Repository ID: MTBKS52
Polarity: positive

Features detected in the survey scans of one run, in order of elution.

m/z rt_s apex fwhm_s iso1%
657.603 1015 2.3e1 4 -
692.685 1015 2.0e1 5 -
105.956 1015 1.5e1 8 -
570.608 1015 1.4e1 5 -
273.171 1016 3.8e1 7 -
518.474 1016 1.4e1 4 -
112.093 1016 1.2e1 4 -
393.304 1016 3.4e1 6 -
602.564 1016 3.1e1 11 -
566.564 1016 2.8e1 5 -
582.593 1016 2.7e1 5 -
678.675 1016 2.3e1 5 -
523.508 1016 2.2e1 3 -
661.646 1016 1.5e1 4 -
157.086 1016 8.1e0 3 -
550.534 1017 2.6e1 7 -
581.588 1017 2.2e1 5 -
535.507 1017 1.3e1 4 -
851.718 1017 8.1e0 5 -
547.507 1017 1.4e1 4 -
632.617 1018 2.8e1 4 -
273.176 1018 2.5e1 5 -
680.693 1018 1.9e1 3 -
825.706 1018 1.8e1 4 -
102.093 1018 1.2e1 5 -
175.152 1019 2.8e1 3 -
392.311 1019 2.6e1 5 -
303.310 1019 2.4e1 4 -
294.179 1019 1.7e1 2 -
208.172 1019 1.0e1 3 -
587.523 1020 1.6e1 4 -
698.672 1020 1.5e1 5 -
532.405 1020 8.7e0 4 -
112.020 1020 7.1e0 5 -
338.046 1020 1.9e1 4 -
157.090 1020 8.1e0 4 -
630.589 1021 3.0e1 6 -
638.666 1021 2.7e1 7 -
621.631 1021 2.5e1 4 -
573.527 1021 1.8e1 7 -
655.606 1021 1.7e1 3 -
673.638 1021 1.3e1 4 -
624.530 1021 9.1e0 4 -
643.592 1022 1.9e1 5 -
129.988 1022 1.3e1 4 -
625.640 1022 1.0e1 5 -
554.579 1022 3.5e1 4 -
635.643 1022 2.3e1 3 -
563.525 1022 2.1e1 4 -
510.513 1022 2.1e1 5 -
559.511 1022 1.6e1 3 -
170.105 1022 1.3e1 4 -
649.650 1023 3.1e1 7 -
549.511 1023 2.9e1 4 -
626.663 1023 1.5e1 6 -
136.027 1023 1.4e1 6 -
102.075 1023 1.1e1 3 -
596.610 1023 3.8e1 10 -
682.659 1023 2.5e1 7 -
368.401 1023 2.0e1 3 -
671.641 1023 1.9e1 5 -
523.491 1023 1.4e1 6 -
616.589 1024 3.7e1 5 -
522.516 1024 2.5e1 6 -
722.706 1024 2.5e1 5 -
102.091 1024 1.9e1 6 -
505.448 1024 1.1e1 6 -
441.302 1024 2.7e1 5 -
637.650 1024 2.5e1 5 -
111.019 1024 2.1e1 9 -
506.474 1024 1.6e1 8 -
773.673 1024 1.5e1 3 -
630.597 1025 3.5e1 4 -
103.960 1025 2.4e1 26 -
533.481 1025 1.5e1 6 -
436.370 1025 8.1e0 3 -
652.678 1025 3.4e1 7 -
576.552 1025 3.4e1 5 -
614.567 1025 2.8e1 4 -
691.670 1025 1.9e1 5 -
586.522 1025 1.6e1 6 -
623.603 1026 3.8e1 4 -
672.654 1026 3.6e1 7 -
536.525 1026 3.6e1 5 -
747.543 1026 3.4e1 7 -
631.596 1026 3.2e1 6 -
659.624 1026 3.1e1 6 -
575.530 1026 2.3e1 6 -
587.542 1026 2.1e1 4 -
664.679 1026 3.9e1 14 -
692.700 1026 3.5e1 3 -
605.580 1026 3.4e1 8 -
602.568 1026 2.8e1 5 -
599.532 1026 2.1e1 5 -
639.563 1026 1.4e1 3 -
514.522 1026 1.2e1 4 -
492.455 1026 1.1e1 8 -
737.572 1026 1.0e1 6 -
617.574 1027 3.2e1 9 -
603.578 1027 3.0e1 4 -
553.552 1027 2.9e1 9 -
549.518 1027 2.5e1 3 -
226.957 1027 2.1e1 5 -
507.461 1027 1.7e1 3 -
593.579 1027 3.8e1 6 -
591.575 1027 3.3e1 4 -
629.576 1027 2.4e1 5 -
535.498 1027 2.2e1 3 -
158.968 1027 2.1e1 5 -
748.542 1027 1.6e1 4 -
701.677 1027 1.5e1 4 -
753.547 1027 1.2e1 3 -
477.427 1027 8.1e0 6 -
565.546 1028 3.4e1 3 -
589.549 1028 3.1e1 4 -
672.640 1028 2.5e1 6 -
702.690 1028 2.1e1 4 -
548.528 1028 2.7e1 12 -
547.502 1028 2.5e1 4 -
575.419 1028 2.3e1 3 -
752.769 1028 1.5e1 6 -
588.547 1029 3.3e1 4 -
684.219 1029 3.1e1 5 -
693.694 1029 2.1e1 3 -
215.133 1029 2.0e1 4 -
800.721 1029 1.8e1 3 -
521.490 1029 1.6e1 3 -
699.235 1029 1.5e1 4 -
489.421 1029 1.1e1 2 -
649.637 1029 3.3e1 10 -
391.297 1029 2.8e1 5 -
556.573 1029 2.5e1 4 -
766.613 1029 1.7e1 7 -
102.086 1029 1.7e1 4 -
635.625 1030 3.7e1 7 -
633.603 1030 3.5e1 5 -
678.693 1030 3.4e1 4 -
419.331 1030 3.3e1 4 -
670.601 1030 2.2e1 4 -
700.233 1030 1.5e1 7 -
452.418 1030 1.4e1 8 -
713.685 1030 1.0e1 3 -
675.529 1030 8.1e0 3 -
579.566 1030 3.1e1 5 -
631.615 1030 2.6e1 7 -
655.610 1030 2.3e1 4 -
385.306 1030 8.1e0 6 -
877.758 1030 7.4e0 7 -
554.565 1031 3.9e1 7 -
651.656 1031 3.4e1 6 -
565.555 1031 3.1e1 4 -
526.533 1031 2.7e1 4 -
545.480 1031 2.1e1 4 -
585.509 1031 2.0e1 5 -
736.700 1031 1.6e1 3 -
713.251 1031 8.1e0 4 -
688.673 1032 3.1e1 5 -
667.592 1032 1.6e1 6 -
799.686 1032 1.4e1 4 -
666.664 1032 3.4e1 7 -
617.591 1032 2.8e1 5 -
265.970 1032 2.5e1 4 -
549.525 1032 2.4e1 5 -
406.331 1032 1.8e1 4 -
215.130 1032 1.8e1 3 -
510.480 1032 1.7e1 2 -
304.982 1032 1.5e1 4 -
450.403 1032 6.1e0 4 -
443.336 1033 3.7e1 6 -
550.533 1033 3.6e1 4 -
524.528 1033 3.4e1 9 -
526.539 1033 3.1e1 9 -
653.586 1033 2.7e1 4 -
642.595 1033 2.6e1 4 -
584.589 1033 1.7e1 3 -
677.678 1033 1.7e1 3 -
421.321 1033 1.3e1 5 -
619.597 1033 3.8e1 7 -
339.353 1033 3.5e1 8 -
547.482 1033 1.8e1 3 -
540.553 1034 3.4e1 5 -
487.375 1034 3.0e1 12 -
441.304 1034 2.6e1 5 -
663.662 1034 2.5e1 6 -
522.510 1034 2.4e1 3 -
689.673 1034 1.7e1 3 -
569.608 1034 1.2e1 4 -
518.468 1034 1.2e1 3 -
645.609 1034 3.2e1 6 -
627.560 1034 2.5e1 4 -
129.986 1034 1.7e1 8 -
250.184 1034 1.5e1 5 -
136.027 1034 1.2e1 8 -
614.569 1035 2.7e1 5 -
599.534 1035 2.3e1 5 -
217.106 1035 2.1e1 4 -
102.094 1035 1.6e1 11 -
723.675 1035 1.3e1 4 -
743.699 1035 1.1e1 5 -
468.469 1035 6.1e0 6 -
